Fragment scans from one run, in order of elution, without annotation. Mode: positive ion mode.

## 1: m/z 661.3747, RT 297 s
177.0888:437 178.0899:36 207.0994:633 208.0997:53 253.1405:34 283.1523:999 284.1532:119 315.1781:855 316.1810:138 629.3459:43

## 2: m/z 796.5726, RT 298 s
136.9734:115 208.0918:114 209.1293:134 239.1315:122 254.8510:123 287.0862:106 299.9903:98 358.8936:112 376.2603:611 377.2700:267 378.2699:137 410.9266:96 421.3243:999 422.3167:404 423.3255:133 428.1754:88 437.8090:112 539.1609:85 554.1785:93 642.7595:139 691.0146:82 777.0300:99

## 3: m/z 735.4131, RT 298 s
177.0919:526 207.0997:742 218.9935:157 262.8634:278 283.1500:999 329.1880:319 343.8915:192 359.2000:419 360.2166:203 381.8604:167 521.2711:178 528.9069:157 544.9946:162 552.3021:243 553.2947:281 572.5962:181 608.0025:197 618.8392:154 624.5112:154 627.3367:281 644.0038:159 673.3727:162

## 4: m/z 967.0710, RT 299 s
317.9435:60 321.9228:86 327.9747:55 339.9266:56 381.2074:67 453.9466:50 512.7235:47 677.9564:83 678.9518:46 679.3004:46 688.8672:65 790.0162:108 790.9880:51 819.4509:57 842.0045:52 880.6290:52 922.0146:999 922.1175:79 922.9412:75 923.0045:155 923.0325:133 924.0441:50

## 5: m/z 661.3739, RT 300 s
163.0693:104 177.0900:353 178.0825:62 207.0978:783 239.1306:80 283.1530:999 284.1629:73 301.1608:61 315.1758:712 316.1795:150 328.1963:85 338.1003:71 377.2223:54 435.9595:59 480.1942:60 487.1525:74 558.7964:79 581.3968:85 583.0284:63 594.7974:66 626.3932:70 628.3398:63

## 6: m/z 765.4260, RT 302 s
173.1399:163 177.0881:775 207.1009:999 253.1347:142 272.0844:123 283.1530:506 284.1534:279 313.1578:174 329.1949:699 330.1895:142 359.2002:520 360.1992:116 389.2355:159 415.9621:116 551.2618:171 551.2852:142 562.2000:121 587.0674:180 600.4527:135 616.9863:195 673.3908:155 687.3538:150

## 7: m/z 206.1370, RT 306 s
76.0751:324 102.0540:105 141.0898:200 178.0258:132 206.1347:999

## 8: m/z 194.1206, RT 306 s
95.0554:378 109.0719:338 113.9362:60 123.0859:374 135.0522:474 149.0591:342 167.0690:999 170.9380:119

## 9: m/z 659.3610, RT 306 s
163.0779:187 177.0859:234 202.8890:200 207.0995:999 241.1528:154 309.0877:232 315.1856:242 316.1868:265 327.9483:187 333.1787:159 355.1945:185 401.1383:320 411.1726:182 413.1135:133 439.9425:146 480.0530:140 500.1396:156 535.9973:135 558.7265:232 601.0555:255 635.9756:203 639.6679:174

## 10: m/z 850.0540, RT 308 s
317.0480:94 323.0084:116 348.0078:135 380.9676:112 473.2574:137 496.8715:151 503.0866:143 506.9591:145 525.9700:100 547.0693:141 553.3669:147 563.9635:165 624.8366:151 675.9847:186 704.0106:123 788.8257:102 807.9968:999 808.2502:198 809.0172:215 821.6061:141 825.9480:114 850.0449:123

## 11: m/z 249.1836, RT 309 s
115.0215:215 184.9474:186 187.1038:230 187.1483:256 249.1815:999

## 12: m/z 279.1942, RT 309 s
103.0505:999 211.9407:526 262.0576:920

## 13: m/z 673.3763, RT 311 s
177.0888:549 178.0930:89 207.0987:727 208.0923:55 231.0986:40 253.1386:72 283.1503:669 284.1550:117 301.1658:55 314.2110:31 328.2134:31 329.2261:32 330.9662:46 359.2034:999 360.2070:174 377.2184:116 437.1880:145 444.9841:42 537.0007:33 580.0294:32 597.3124:36 673.3764:235

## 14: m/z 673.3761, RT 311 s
177.0872:999 178.0882:68 207.0977:702 208.0979:163 253.1314:61 283.1515:926 284.1550:134 301.1674:30 329.1843:34 359.2033:965 360.1649:35 360.2000:162 372.4194:36 377.2202:40 437.1956:79 476.0323:37 502.4789:40 673.3790:309

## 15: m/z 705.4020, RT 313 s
177.0874:513 178.0912:67 207.0978:755 208.1013:69 253.1387:60 283.1507:947 284.1552:62 359.2036:916 360.2057:160 377.2168:192 673.3739:999 674.3741:272 675.3679:62

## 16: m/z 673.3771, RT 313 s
177.0868:272 207.0991:999 249.0032:132 256.1135:132 283.1472:253 301.1613:372 307.1186:104 315.1679:162 315.3133:125 359.2069:997 360.2151:169 379.9820:158 418.4964:149 442.2440:104 527.2555:138 594.4238:91 611.7527:121 633.9298:106 638.3899:121 639.9057:91 646.0707:138 670.5056:147

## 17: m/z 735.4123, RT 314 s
177.0876:603 177.1481:81 207.0996:935 208.1064:138 237.1131:108 283.1498:999 284.1490:94 301.1540:94 329.1940:212 359.2056:809 360.2045:155 360.3188:83 377.2094:214 407.2236:85 461.0533:73 529.0115:85 673.3690:343 673.4110:120 674.3824:172 675.3781:89 703.3884:742 704.3978:85

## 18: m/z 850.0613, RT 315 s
227.0047:431 254.2176:250 264.0016:303 331.0378:254 347.0706:204 359.9533:269 437.1915:303 584.0182:250 602.9709:212 654.7896:220 672.9623:231 675.9849:420 693.5407:216 711.0620:261 740.1835:420 748.8840:197 776.9911:242 792.6523:216 806.9191:185 807.8920:223 807.9934:999 850.0720:496

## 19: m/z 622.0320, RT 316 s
212.9185:52 228.9118:79 243.9949:54 269.9331:55 270.9207:40 287.9531:43 331.9506:42 336.2289:36 349.9626:33 416.9686:28 425.8216:40 450.9190:34 476.0001:39 478.0433:35 528.8300:31 538.0491:48 540.0006:37 540.0441:31 545.2659:37 549.6400:30 558.0068:102 622.0317:999

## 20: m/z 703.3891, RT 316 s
163.0831:132 177.0840:661 178.0894:100 207.0978:999 208.1088:159 253.1396:79 283.1472:694 284.1618:170 336.9859:81 359.2059:641 360.2193:81 389.2114:146 398.8083:117 519.2512:83 556.6553:77 576.8964:73 604.3875:139 644.9999:80 665.0186:93 673.3655:117 673.3934:81 674.3646:107

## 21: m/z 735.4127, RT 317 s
177.0881:585 178.0863:63 207.0983:933 208.1114:34 209.1067:65 253.1409:71 283.1530:999 284.1545:169 329.2027:68 342.9272:33 359.2034:797 360.2104:122 361.2063:71 377.2165:144 389.2227:88 390.2303:55 627.3351:37 673.3688:157 674.3652:59 703.3805:915 704.3875:220 705.3902:147

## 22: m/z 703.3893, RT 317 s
177.0882:651 178.0831:366 207.0973:466 208.1008:209 229.0684:202 237.0206:282 283.1321:442 283.1612:581 325.9996:209 354.8578:254 359.2017:999 360.2072:261 377.2064:188 387.1465:195 485.3725:216 568.9612:195 584.0183:226 620.0302:226 625.0565:205 644.0199:345 673.3781:285 703.3861:327

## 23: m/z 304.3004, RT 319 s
82.9488:206 137.9637:136 159.0161:277 181.1235:227 190.1489:203 201.0114:53 201.0910:197 212.2363:189 213.2352:256 221.1109:147 228.1161:283 260.0607:215 262.9075:197 265.0548:200 285.1258:156 285.2657:333 288.0843:124 288.2070:88 304.3032:999

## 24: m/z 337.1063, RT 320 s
125.0198:57 174.0895:89 241.0456:104 242.9601:52 253.1435:102 256.2713:72 272.9207:50 279.0351:58 286.0074:75 296.0347:32 296.9712:71 310.7699:84 312.8946:57 314.2050:45 315.0901:65 328.1613:116 335.2171:50 337.1063:999

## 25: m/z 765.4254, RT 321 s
169.0483:136 177.0868:582 178.0798:146 207.0710:128 207.0976:975 283.1505:999 284.1556:173 301.1570:120 359.2037:963 361.2188:197 377.2064:217 389.2101:249 450.9350:201 582.2779:197 629.2337:120 666.4329:183 671.0433:124 703.3851:249 733.3865:321 734.3901:299 737.4716:146 748.3922:142

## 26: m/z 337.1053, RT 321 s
129.1009:126 151.0923:237 201.8074:139 223.9407:181 233.1935:171 256.1213:234 265.1713:108 272.8895:42 278.1796:108 294.1107:89 296.7863:184 331.2151:226 335.1774:197 335.2185:189 337.1012:999

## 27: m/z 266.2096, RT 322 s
136.1228:188 138.9621:237 249.0534:155 249.2755:63 266.2134:999

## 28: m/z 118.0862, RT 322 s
85.9433:150 118.0870:999

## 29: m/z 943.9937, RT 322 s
182.9215:231 242.9691:185 281.2101:333 424.0009:194 452.1273:310 536.1306:254 596.0872:319 616.5449:199 790.6872:204 904.5273:176 910.2068:301 915.6367:143 941.0231:185 943.9844:999

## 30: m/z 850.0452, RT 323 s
228.1203:184 266.9942:181 325.1047:164 359.9503:210 372.9685:317 378.1360:196 395.0048:204 405.8493:141 482.9945:187 512.1318:196 572.0056:147 589.7085:173 616.6444:144 635.9465:184 667.1575:230 675.9949:147 676.9890:196 701.9085:144 704.1387:181 805.9039:190 807.9974:999 808.9991:233

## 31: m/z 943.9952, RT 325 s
90.0555:157 254.1399:160 353.1512:206 360.9554:81 457.1816:162 601.3127:162 633.9058:189 658.2041:98 709.8694:106 715.8000:96 721.6458:123 744.8394:64 758.8403:130 771.0216:74 782.9797:93 811.8656:83 848.1357:103 874.0198:167 883.0728:147 921.9564:115 943.9899:999

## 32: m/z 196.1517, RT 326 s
97.1001:114 105.0744:124 113.9653:157 141.1275:150 149.0599:110 151.1077:140 153.9494:105 155.1322:163 167.0716:143 173.1351:272 174.1334:171 194.1112:30 196.1506:999

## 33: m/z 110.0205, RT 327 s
90.0133:408 95.9493:999 96.0100:744

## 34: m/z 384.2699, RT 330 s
99.0843:835 141.0293:999 210.1789:534 219.0917:396 290.9423:448 293.2129:758 313.1887:534 337.2302:629 360.2544:379 361.2495:155 366.0582:577 366.3223:508

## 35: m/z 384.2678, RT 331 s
219.1718:120 235.2019:192 293.2114:208 296.2280:160 309.1800:102 311.2386:125 313.1809:199 319.2192:141 332.2186:123 337.0267:160 339.1548:111 342.8475:118 349.1618:220 360.2509:123 365.2445:102 367.2216:109 367.2528:120 382.2682:146 384.2663:999

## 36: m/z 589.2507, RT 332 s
187.0231:87 220.0843:95 263.0426:84 287.0294:203 311.0158:172 313.0146:518 314.0354:109 327.2318:169 331.0201:640 351.1450:101 352.1696:85 418.9821:82 434.0824:105 490.1796:128 499.2112:999 500.2171:291 501.1838:91 549.1738:125 570.4210:88 571.2371:102 587.2580:121 589.2523:447

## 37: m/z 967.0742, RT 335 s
236.9685:94 248.9188:73 289.9148:37 310.1767:93 330.9607:63 338.9008:39 563.9544:52 570.7980:75 597.3113:55 639.8118:51 677.9983:52 678.9404:87 736.0176:46 769.9841:51 789.9831:183 872.9027:45 887.5380:50 922.0117:999 923.0113:157 923.9293:44 924.0251:72 941.4863:53

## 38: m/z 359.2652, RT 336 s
113.0341:373 151.1104:244 224.0592:213 251.2338:115 256.2235:184 260.8335:131 262.2555:134 264.9544:120 280.0671:208 292.9659:84 294.8680:79 299.2332:999 300.2345:124 306.7433:151 313.2939:110 314.8427:167 319.1466:222 322.2543:172 334.9435:184 336.0536:127 337.1205:160 357.1745:131

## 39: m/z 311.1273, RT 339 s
107.0607:96 113.1307:127 115.0748:70 135.1132:102 142.9383:330 144.9329:106 201.1543:34 205.0357:110 240.2317:210 283.2763:275 293.2066:42 294.2101:108 295.2394:99 309.2764:116 311.1248:999

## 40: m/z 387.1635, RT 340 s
77.0036:85 84.0451:124 123.0542:102 136.9487:110 145.0676:125 156.1279:112 223.0585:88 275.2002:92 289.1345:110 305.1058:178 311.3283:124 323.1243:324 324.2551:89 333.2732:88 341.1294:999 342.1296:95 359.1428:161 364.1476:378 365.1537:159 377.1504:138 382.1522:110 385.3369:244

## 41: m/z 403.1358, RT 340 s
113.9633:999 137.0376:183 147.0029:231 193.9208:218 209.9399:180 211.9153:199 211.9350:368 229.9474:279 233.0549:196 242.1340:298 259.1526:193 260.1405:234 275.9691:180 301.8653:239 317.2108:188 321.0908:282 339.0586:207 364.1175:185 364.8034:196 370.2060:223 378.1318:196 380.1097:357

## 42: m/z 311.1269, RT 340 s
141.1622:56 142.9411:174 149.0626:77 178.0987:107 179.1380:119 183.1759:86 237.1148:111 240.2340:128 240.2807:70 254.0596:154 265.2200:60 283.2758:220 284.2753:230 293.2236:118 295.2232:104 309.1991:77 311.1278:999

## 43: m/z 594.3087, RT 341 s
166.1377:83 199.9839:54 224.0696:45 286.0577:51 289.1461:142 291.1452:84 292.1467:54 310.9898:52 311.0744:32 311.1263:999 312.1331:84 313.1394:90 322.1964:36 327.0965:159 344.1127:39 352.1464:38 370.2096:71 433.1334:45 453.0413:67 498.2326:42 501.3249:57 553.2899:53

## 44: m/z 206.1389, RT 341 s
75.9804:102 125.9809:34 170.1183:199 206.1361:999

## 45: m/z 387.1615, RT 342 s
136.9197:689 172.9579:186 177.0845:135 221.9201:214 225.1539:140 227.1298:142 279.2356:264 305.1103:628 306.9986:183 311.2732:130 323.1201:577 341.1280:999 342.1294:214 345.8799:150 346.1382:201 347.1382:188 359.1388:178 364.1484:318 365.1401:140 369.2752:112 385.2757:178 387.1576:465

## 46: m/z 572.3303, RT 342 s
99.0798:75 120.9559:332 241.1073:85 289.1441:999 290.1368:132 292.1333:129 297.2009:68 338.0838:89 339.8412:68 343.1424:85 461.2856:75 485.0691:89 485.2725:84 511.0074:140 512.1160:55 567.3962:47

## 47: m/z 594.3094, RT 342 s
142.9370:116 190.0975:89 207.1070:159 279.9438:50 292.9038:92 306.7853:65 307.1255:60 307.9222:73 311.1258:999 311.1802:71 312.1335:179 313.1339:72 314.1205:98 352.1487:76 365.0910:78 381.1046:88 391.2239:114 430.9966:81 478.2948:104 498.2371:124 513.2307:47 528.0598:58

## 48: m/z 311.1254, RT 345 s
115.0376:128 123.0788:35 135.1151:166 142.9319:191 215.0535:251 267.2717:130 269.2645:269 269.3000:208 275.2162:173 285.8183:146 294.2222:206 303.9987:208 311.1252:999

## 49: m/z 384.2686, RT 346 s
128.0572:144 158.9668:154 179.1183:32 231.9779:144 313.1849:229 325.2252:181 340.2308:117 342.1908:60 361.2553:147 374.0974:164 382.1993:134 382.2282:129 384.2640:999

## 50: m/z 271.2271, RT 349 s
99.0643:114 109.1048:184 113.0944:85 184.0363:25 191.0879:164 192.0957:170 195.1005:90 195.1346:130 199.0959:122 227.2258:88 229.1292:102 230.1290:90 235.2038:68 247.9731:86 271.2300:999

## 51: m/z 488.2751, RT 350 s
101.0702:103 163.0768:130 177.0880:981 207.0988:514 208.0961:145 237.1097:167 239.1237:98 253.1350:161 255.1240:98 269.1390:253 283.1485:999 284.1409:141 285.1752:135 286.1588:104 308.9110:97 322.2625:98 359.2007:243 368.2678:97 380.2005:109 383.3940:98 430.0993:90 440.2407:97

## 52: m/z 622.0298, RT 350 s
227.9487:43 246.9259:38 247.9393:43 249.9305:43 270.9190:46 284.1561:50 289.9505:48 303.2289:47 321.2497:35 340.0931:70 341.2290:34 347.2171:43 373.9584:43 411.9774:37 476.9845:34 478.9935:57 533.6395:52 540.0261:41 542.3272:43 558.0101:66 574.2994:50 622.0301:999

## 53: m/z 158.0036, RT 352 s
106.9985:466 116.9753:245 117.9762:295 125.0031:999 151.9789:206 158.0032:487

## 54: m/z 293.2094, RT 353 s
107.0695:102 127.1468:72 156.9802:99 180.1877:119 181.1159:47 201.8603:89 221.1154:86 228.8980:100 247.2088:111 249.0011:82 256.2352:89 274.0923:90 275.2050:106 291.1346:49 293.2113:999

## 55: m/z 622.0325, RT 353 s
162.9507:45 163.0698:57 181.0317:44 195.9488:45 201.0043:42 239.0169:52 269.9406:57 308.8142:61 311.9398:42 313.0837:50 313.1830:48 354.9345:47 367.0735:52 393.9727:73 416.9547:79 455.9865:85 477.9951:56 480.7252:55 540.0144:115 558.0176:54 599.1960:55 622.0283:999

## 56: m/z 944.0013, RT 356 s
238.7962:228 243.0818:742 332.9726:699 417.8238:999 427.0661:671 524.9440:300 665.8582:471 666.7605:585 678.1523:699 708.8611:713 711.0203:542 750.9526:756 771.8643:856 809.6256:357 844.7284:242 863.0150:585 885.0537:600 902.2957:770 923.9836:756 927.5659:657 942.0316:671

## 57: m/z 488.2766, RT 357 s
177.0879:745 207.0987:616 225.1087:61 237.1056:91 239.1226:132 253.1388:252 268.2613:67 269.1296:107 272.1606:59 283.1508:999 284.1526:210 285.1654:212 304.1519:105 315.1764:257 316.1819:70 342.6637:59 359.2016:452 360.2253:56 440.2365:57 445.2163:110 477.2361:57 478.2333:60

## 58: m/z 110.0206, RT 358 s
91.0281:999 93.0212:348 110.0180:793

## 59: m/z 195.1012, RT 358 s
163.0761:999 163.8562:58 164.0807:198 177.0761:325 177.0956:328 177.1640:132 195.1038:633

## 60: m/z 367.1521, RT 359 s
115.1203:220 123.1259:259 135.1175:265 177.0862:220 267.1538:193 297.1353:285 305.2001:56 307.1938:200 307.2578:118 324.3289:301 331.2606:242 336.8964:242 349.0279:259 351.2331:216 363.0941:138 365.1289:999 365.1840:52 365.2370:138 367.1515:940

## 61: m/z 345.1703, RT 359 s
91.0516:317 105.0308:557 111.1191:406 121.0296:402 137.1315:265 163.0753:361 164.0839:295 197.0273:136 201.1241:44 229.2086:170 239.1176:195 287.1808:299 311.2609:195 315.1665:125 324.0793:77 343.1796:236 343.2653:251 345.1726:999

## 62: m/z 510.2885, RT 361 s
177.0893:847 178.0892:59 197.9865:37 207.0979:999 208.1012:147 237.1166:107 253.1404:267 283.1513:821 284.1540:155 301.1642:61 329.1952:87 359.2060:465 360.2061:102 364.6893:37 377.2105:36 402.2092:77 445.2115:66

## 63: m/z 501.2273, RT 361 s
163.0766:42 177.0798:82 187.0231:106 207.0976:53 223.1339:48 239.1325:38 253.1352:54 269.1288:50 283.1519:63 299.3432:53 313.1617:42 315.1804:49 317.1678:39 319.6540:42 329.2079:59 333.0372:507 334.0477:85 335.0237:44 359.2063:41 456.2098:50 459.1791:44 501.2236:999

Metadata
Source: Homo sapiens
Instrument: maXis
Run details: material: saliva; method: C18 reverse phase, ESI positive, maXis; clinical group: healthy, caries free; extract: methanol-water (4:1); dentition stage: Primary
Study: Children Saliva
Tags: Saliva Childhood Caries Health
